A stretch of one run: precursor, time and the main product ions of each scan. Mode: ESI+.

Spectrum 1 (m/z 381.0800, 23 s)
[381.079,100]
[365.108,24]
[297.143,20]
[219.131,12]
[345.168,12]
[164.104,6]
[230.135,6]
[138.054,3]
[216.120,3]
[267.054,3]
[297.165,3]
[363.172,3]

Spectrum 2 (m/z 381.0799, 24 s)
[381.079,100]
[365.100,22]
[327.155,13]
[297.148,10]
[138.054,6]
[148.058,3]
[219.075,3]
[233.087,3]
[235.062,3]
[256.133,3]
[261.928,3]
[273.079,3]
[285.146,3]
[345.168,3]

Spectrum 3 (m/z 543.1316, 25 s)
[543.132,100]
[527.151,13]
[397.012,10]
[200.952,5]
[207.017,5]
[200.035,3]
[200.972,3]
[201.008,3]
[222.992,3]
[233.087,3]
[249.067,3]
[352.061,3]
[365.105,3]
[527.181,3]

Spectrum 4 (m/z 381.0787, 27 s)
[381.079,100]
[365.106,17]
[297.146,12]
[261.143,5]
[104.105,2]
[160.030,2]
[204.084,2]
[208.031,2]
[219.069,2]
[234.089,2]
[281.148,2]
[327.140,2]

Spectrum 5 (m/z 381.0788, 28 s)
[381.079,100]
[365.106,18]
[297.146,15]
[345.164,9]
[130.050,6]
[232.919,6]
[242.082,6]
[327.155,6]
[365.157,6]
[235.052,3]

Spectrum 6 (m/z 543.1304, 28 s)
[543.130,100]
[453.215,11]
[200.976,8]
[200.946,3]
[247.100,3]
[291.084,3]
[339.073,3]
[365.106,3]
[409.220,3]
[485.099,3]

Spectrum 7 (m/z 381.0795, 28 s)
[381.077,100]
[297.144,31]
[365.108,26]
[138.051,10]
[327.155,10]
[104.103,5]
[233.081,5]
[234.095,5]
[234.134,5]
[243.062,5]
[243.132,5]
[251.141,5]
[256.077,5]
[263.078,5]

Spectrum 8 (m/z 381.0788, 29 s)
[381.079,100]
[365.103,26]
[297.146,11]
[197.127,5]
[210.112,5]
[126.050,3]
[173.129,3]
[188.071,3]
[230.135,3]
[251.136,3]
[297.102,3]
[327.152,3]

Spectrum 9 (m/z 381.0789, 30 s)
[381.079,100]
[365.111,23]
[297.141,18]
[219.131,9]
[230.139,9]
[234.134,9]
[251.138,9]
[309.144,9]
[345.164,9]
[150.088,4]
[155.111,4]
[204.082,4]
[216.122,4]
[292.126,4]

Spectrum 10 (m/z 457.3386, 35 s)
[100.112,100]
[340.262,67]
[354.278,38]
[368.292,25]
[393.209,25]
[213.158,17]
[241.190,17]
[227.176,13]
[213.195,8]
[215.138,8]
[231.167,8]
[326.243,8]
[359.137,8]
[128.108,4]

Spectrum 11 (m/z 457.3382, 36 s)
[100.112,100]
[340.259,57]
[354.278,40]
[368.289,27]
[227.176,20]
[326.246,17]
[241.188,10]
[365.102,10]
[213.158,7]
[373.177,7]
[142.087,3]
[185.161,3]
[213.166,3]
[213.193,3]

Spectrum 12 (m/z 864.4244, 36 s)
[864.424,100]
[470.204,38]
[683.354,28]
[600.311,26]
[570.267,24]
[416.191,14]
[328.131,13]
[399.165,13]
[339.205,11]
[583.285,11]
[487.226,9]
[666.329,9]
[345.153,8]
[453.244,8]

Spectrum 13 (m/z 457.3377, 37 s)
[100.112,100]
[340.259,39]
[354.275,35]
[368.294,23]
[326.243,19]
[213.160,12]
[241.186,12]
[365.099,12]
[213.195,8]
[227.174,8]
[231.173,8]
[373.183,8]
[100.075,4]
[128.110,4]

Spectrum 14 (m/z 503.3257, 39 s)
[100.111,100]
[386.245,97]
[259.149,54]
[231.154,37]
[354.275,20]
[372.234,17]
[245.185,9]
[287.142,9]
[368.292,6]
[386.220,6]
[183.144,3]
[228.103,3]
[340.257,3]
[471.221,3]

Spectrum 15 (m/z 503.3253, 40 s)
[386.248,100]
[100.112,77]
[372.236,33]
[259.149,28]
[231.149,22]
[245.184,11]
[183.148,8]
[104.050,5]
[217.130,5]
[245.129,5]
[354.272,5]
[485.229,5]
[228.105,3]
[242.119,3]

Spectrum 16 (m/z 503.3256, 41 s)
[386.245,100]
[100.112,96]
[259.149,52]
[372.233,44]
[231.152,36]
[183.150,12]
[245.131,12]
[245.184,12]
[354.275,8]
[368.292,8]
[169.131,4]
[217.138,4]
[385.196,4]
[485.223,4]

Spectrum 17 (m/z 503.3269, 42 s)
[100.112,100]
[386.250,90]
[372.230,50]
[259.148,40]
[231.151,25]
[354.272,20]
[245.182,15]
[259.198,10]
[169.135,5]
[245.127,5]
[287.137,5]
[368.288,5]
[485.225,5]

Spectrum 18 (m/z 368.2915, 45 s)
[100.110,100]
[368.286,12]
[241.190,9]
[224.162,6]
[114.091,3]
[213.193,3]

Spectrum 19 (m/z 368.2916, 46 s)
[100.111,100]
[213.195,12]
[241.190,8]
[128.105,4]
[140.069,4]
[213.203,4]
[327.024,4]
[368.289,4]

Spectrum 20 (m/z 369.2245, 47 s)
[369.222,100]
[100.111,37]
[323.140,10]
[323.153,10]
[101.112,5]
[252.196,5]
[271.124,5]
[341.162,5]

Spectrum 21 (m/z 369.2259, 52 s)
[369.227,100]
[351.215,22]
[101.115,11]
[333.207,11]
[100.109,5]
[239.123,5]
[323.152,5]
[351.186,5]

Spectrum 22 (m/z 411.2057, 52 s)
[207.067,100]
[243.089,95]
[225.079,79]
[261.099,21]
[105.002,5]
[189.056,5]
[351.223,5]
[393.183,5]

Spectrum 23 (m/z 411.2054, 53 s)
[207.067,100]
[225.079,93]
[243.092,93]
[261.099,32]
[411.205,29]
[351.216,7]
[105.068,3]
[155.040,3]
[159.045,3]
[195.069,3]
[197.077,3]
[225.104,3]
[351.200,3]

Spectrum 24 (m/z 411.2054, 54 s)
[225.081,100]
[207.070,93]
[243.090,85]
[261.106,30]
[411.206,28]
[393.198,6]
[161.065,4]
[189.057,4]
[133.032,2]
[159.049,2]
[225.132,2]

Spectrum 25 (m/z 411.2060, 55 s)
[225.081,100]
[207.068,89]
[243.090,85]
[411.206,26]
[261.099,22]
[213.079,6]
[161.061,4]
[189.057,4]
[245.101,2]
[110.971,2]
[159.045,2]
[177.054,2]
[179.072,2]
[231.096,2]

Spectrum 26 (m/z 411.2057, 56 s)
[225.081,100]
[207.068,95]
[243.090,95]
[411.208,21]
[261.099,19]
[189.059,8]
[245.094,4]
[159.047,2]
[161.061,2]
[239.062,2]
[393.187,2]

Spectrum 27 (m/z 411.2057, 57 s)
[207.070,100]
[225.079,75]
[243.092,73]
[261.097,25]
[411.205,17]
[393.190,5]
[161.027,2]
[179.074,2]
[189.055,2]
[225.056,2]
[245.094,2]
[262.102,2]

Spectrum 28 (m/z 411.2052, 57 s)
[243.090,100]
[225.081,93]
[207.070,89]
[261.099,50]
[411.202,29]
[110.974,3]
[161.060,3]
[189.057,3]
[344.995,3]
[347.153,3]
[393.195,3]

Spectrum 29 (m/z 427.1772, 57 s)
[223.041,100]
[241.054,74]
[241.076,17]
[221.020,13]
[259.060,13]
[120.972,9]
[146.987,9]
[231.042,9]
[239.034,9]
[298.053,9]
[391.142,9]
[409.171,9]
[427.177,9]
[122.024,4]

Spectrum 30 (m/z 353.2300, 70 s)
[353.233,100]
[335.217,15]
[351.216,8]
[291.185,4]

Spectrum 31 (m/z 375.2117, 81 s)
[333.205,100]
[357.201,100]
[353.228,26]
[355.185,26]
[375.213,21]
[339.189,16]
[319.188,5]
[321.182,5]
[335.212,5]
[337.170,5]
[357.169,5]

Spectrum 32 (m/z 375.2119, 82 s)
[357.201,100]
[333.205,76]
[353.225,18]
[355.182,9]
[333.179,6]
[339.192,6]
[375.210,6]
[229.088,3]
[319.188,3]
[335.212,3]
[337.160,3]

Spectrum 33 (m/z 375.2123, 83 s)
[357.201,100]
[333.200,39]
[353.231,16]
[355.185,13]
[339.194,6]
[307.190,3]
[319.185,3]

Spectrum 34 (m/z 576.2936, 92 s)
[429.241,100]
[179.049,39]
[447.252,33]
[576.296,33]
[233.063,22]
[137.040,17]
[162.020,17]
[251.198,17]
[344.222,17]
[155.049,11]
[155.105,11]
[223.201,11]
[283.167,11]
[308.094,11]

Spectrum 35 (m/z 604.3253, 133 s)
[457.269,100]
[604.320,100]
[179.045,71]
[475.279,71]
[372.256,59]
[162.020,33]
[311.202,30]
[183.136,22]
[308.089,22]
[291.065,19]
[297.241,19]
[144.009,15]
[233.057,15]
[251.234,15]

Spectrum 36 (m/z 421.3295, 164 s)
[421.328,100]
[376.256,22]
[292.198,5]

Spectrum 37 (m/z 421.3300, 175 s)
[421.331,100]
[376.259,22]
[302.186,5]

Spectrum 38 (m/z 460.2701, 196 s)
[119.085,100]
[415.212,29]
[135.079,21]
[107.084,15]
[281.134,10]
[111.043,8]
[460.270,8]
[295.118,4]
[133.062,2]
[147.059,2]
[157.100,2]
[181.096,2]
[415.163,2]
[453.172,2]

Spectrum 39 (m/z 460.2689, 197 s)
[119.085,100]
[437.193,40]
[135.080,32]
[415.212,32]
[107.084,19]
[281.139,11]
[117.068,8]
[460.271,8]
[129.053,5]
[111.043,3]
[147.066,3]
[103.049,2]
[104.059,2]
[133.063,2]

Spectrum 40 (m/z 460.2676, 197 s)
[119.085,100]
[135.080,27]
[437.190,24]
[415.215,19]
[107.084,10]
[281.139,8]
[460.268,7]
[117.074,4]
[109.062,2]
[104.063,2]
[111.045,2]
[115.056,2]
[133.063,2]
[147.066,2]

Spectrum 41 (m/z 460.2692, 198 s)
[119.085,100]
[437.193,26]
[415.213,26]
[135.078,25]
[107.085,13]
[460.268,8]
[117.069,5]
[281.137,5]
[111.041,4]
[133.068,4]
[147.065,3]
[295.116,3]
[415.187,3]
[103.051,1]

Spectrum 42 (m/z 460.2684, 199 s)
[119.086,100]
[437.193,34]
[135.078,25]
[415.213,17]
[281.141,11]
[107.085,10]
[129.053,10]
[460.265,8]
[111.052,4]
[115.052,4]
[133.063,4]
[147.065,4]
[295.109,2]
[437.223,2]

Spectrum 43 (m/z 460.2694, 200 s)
[119.085,100]
[437.193,38]
[135.080,26]
[415.209,24]
[281.141,12]
[107.084,10]
[460.274,7]
[117.069,5]
[129.056,5]
[105.073,2]
[127.037,2]
[133.066,2]
[281.151,2]
[295.114,2]

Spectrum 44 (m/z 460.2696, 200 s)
[119.085,100]
[415.209,39]
[135.078,22]
[281.136,11]
[460.271,11]
[107.081,5]
[129.053,5]
[397.201,5]

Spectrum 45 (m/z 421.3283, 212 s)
[421.328,100]
[376.262,11]
[257.008,5]
[413.265,5]

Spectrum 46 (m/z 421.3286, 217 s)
[421.328,100]
[295.184,5]

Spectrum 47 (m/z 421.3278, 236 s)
[421.329,100]
[376.254,5]

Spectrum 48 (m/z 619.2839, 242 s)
[283.018,100]
[619.279,65]
[337.274,30]
[421.317,9]
[264.995,4]
[337.290,4]

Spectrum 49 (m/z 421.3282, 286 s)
[421.331,100]
[421.253,10]
[421.291,10]
[421.215,5]

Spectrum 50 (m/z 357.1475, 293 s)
[357.148,100]
[327.175,11]
[220.927,5]

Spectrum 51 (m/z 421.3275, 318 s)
[421.329,100]
[421.216,10]
[421.254,10]
[421.289,10]

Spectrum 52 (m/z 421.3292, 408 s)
[421.334,100]
[421.223,10]
[421.253,10]
[421.273,10]
[419.998,5]

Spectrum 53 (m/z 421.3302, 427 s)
[421.328,100]
[421.218,11]
[421.253,11]
[421.296,11]
[421.276,5]

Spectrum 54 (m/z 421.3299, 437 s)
[421.325,100]
[421.252,16]
[421.214,10]
[421.183,5]
[421.296,5]

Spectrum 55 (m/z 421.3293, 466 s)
[421.328,100]
[421.229,11]
[421.243,11]
[421.258,5]
[421.278,5]

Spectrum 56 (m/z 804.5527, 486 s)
[804.546,100]
[609.340,69]
[621.484,35]
[745.479,22]
[467.242,4]
[550.631,4]
[599.497,4]

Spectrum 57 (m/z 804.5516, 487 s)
[804.546,100]
[621.480,32]
[609.333,28]
[745.467,18]
[599.493,11]
[599.514,7]
[146.982,3]
[609.392,3]

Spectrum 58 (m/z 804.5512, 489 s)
[804.546,100]
[621.474,42]
[609.341,38]
[745.475,23]
[339.288,9]
[599.508,9]
[146.987,5]
[463.214,5]
[609.292,5]

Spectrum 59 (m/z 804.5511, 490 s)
[804.546,100]
[621.492,69]
[609.337,57]
[745.472,41]
[599.501,20]
[146.979,16]
[467.249,4]

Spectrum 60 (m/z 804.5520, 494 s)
[804.546,100]
[621.477,57]
[609.330,35]
[745.479,30]
[599.507,17]
[146.980,9]
[464.872,9]
[339.282,4]
[717.438,4]

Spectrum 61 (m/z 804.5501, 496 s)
[804.559,100]
[609.341,80]
[621.489,55]
[745.476,55]
[599.508,20]
[146.979,5]
[339.280,5]
[467.246,5]

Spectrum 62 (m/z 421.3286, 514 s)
[421.325,100]
[421.258,11]
[421.212,5]

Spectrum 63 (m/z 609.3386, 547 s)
[609.338,100]
[525.392,27]
[200.952,12]
[404.913,4]
[525.421,4]
[336.916,3]
[472.901,3]

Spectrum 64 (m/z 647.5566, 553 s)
[647.559,100]
[525.389,32]
[363.283,3]

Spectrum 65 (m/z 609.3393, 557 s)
[609.341,100]
[525.395,15]
[336.924,12]
[200.954,7]
[472.907,3]
[373.199,2]
[404.907,2]

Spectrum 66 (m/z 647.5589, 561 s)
[647.555,100]
[525.395,12]
[341.305,10]
[307.264,3]

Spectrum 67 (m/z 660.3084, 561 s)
[660.308,100]
[314.305,34]
[647.569,13]
[658.204,3]
[118.082,1]
[258.242,1]
[408.015,1]

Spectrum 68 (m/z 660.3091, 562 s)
[660.307,100]
[314.304,37]
[647.558,12]
[408.023,2]

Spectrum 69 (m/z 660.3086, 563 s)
[660.307,100]
[314.309,32]
[647.547,14]

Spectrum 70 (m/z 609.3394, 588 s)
[609.337,100]
[550.628,25]
[200.949,12]
[298.350,5]
[336.926,5]
[404.918,3]
[200.971,2]
[472.885,2]
[541.266,2]

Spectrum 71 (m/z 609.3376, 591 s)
[609.341,100]
[550.625,16]
[200.954,10]
[336.929,6]
[472.907,3]
[226.948,1]
[298.348,1]
[336.940,1]
[404.907,1]
[607.414,1]

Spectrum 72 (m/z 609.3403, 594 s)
[609.338,100]
[550.629,24]
[200.951,11]
[336.926,7]
[607.421,3]
[404.907,2]
[472.894,2]

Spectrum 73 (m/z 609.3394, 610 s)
[609.343,100]
[550.623,16]
[200.950,12]
[298.346,5]
[336.925,5]
[472.908,3]
[404.911,2]

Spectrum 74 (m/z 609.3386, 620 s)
[609.339,100]
[550.633,27]
[200.952,12]
[336.922,5]
[404.922,3]

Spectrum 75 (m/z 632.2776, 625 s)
[632.273,100]
[286.271,27]
[550.632,18]
[408.023,3]
[202.179,1]
[216.194,1]
[298.345,1]
[304.279,1]

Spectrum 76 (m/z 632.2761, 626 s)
[632.277,100]
[286.271,37]
[550.625,31]
[298.347,6]
[266.244,2]
[286.247,2]
[304.284,2]
[408.011,2]
[550.582,2]

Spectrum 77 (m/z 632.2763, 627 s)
[632.278,100]
[609.338,40]
[286.274,36]
[408.020,4]

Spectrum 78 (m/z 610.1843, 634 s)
[355.070,100]
[610.186,36]
[266.999,33]
[299.063,23]
[221.084,15]
[285.005,15]
[268.978,13]
[281.051,10]
[415.033,10]
[239.091,8]
[418.997,8]
[344.990,5]
[265.017,5]
[283.027,5]

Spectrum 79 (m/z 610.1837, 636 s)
[355.068,100]
[610.179,31]
[239.093,26]
[266.996,21]
[285.010,21]
[299.063,21]
[281.053,18]
[221.082,16]
[326.965,11]
[400.982,11]
[167.054,8]
[268.979,8]
[373.079,8]
[415.036,8]

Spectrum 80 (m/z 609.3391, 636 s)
[609.335,100]
[550.632,21]
[336.929,10]
[200.953,6]
[298.343,2]
[404.915,2]

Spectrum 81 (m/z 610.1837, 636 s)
[355.071,100]
[266.996,22]
[299.060,19]
[610.182,19]
[268.976,17]
[281.053,17]
[285.006,17]
[239.093,8]
[373.082,8]
[400.979,8]
[415.033,8]
[200.951,5]
[221.078,5]
[326.968,5]

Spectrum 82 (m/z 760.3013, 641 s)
[760.301,100]
[550.626,23]
[314.305,22]
[508.016,4]
[230.212,1]
[298.336,1]

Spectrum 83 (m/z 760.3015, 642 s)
[760.300,100]
[314.305,17]
[550.629,15]
[508.016,3]
[298.345,2]
[757.903,2]

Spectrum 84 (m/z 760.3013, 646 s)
[760.300,100]
[550.629,28]
[314.305,27]
[508.025,3]
[550.556,1]

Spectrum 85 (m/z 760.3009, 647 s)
[760.296,100]
[550.629,25]
[314.305,21]
[508.019,2]

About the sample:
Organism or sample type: Basidiobolus meristosporus
Acquired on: ABSciex TripleTOF 5600
Preparation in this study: Mycelium and broth extracts in 1:1 MeOH:H2O and MeOH C18 RP-SPE fractions; LC-MS/MS on ABSciex TripleTOF 5600.
Method: ABSciex TripleTOF 5600
Data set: IIN - Basidiobolus Data for IIN 6-21-2019
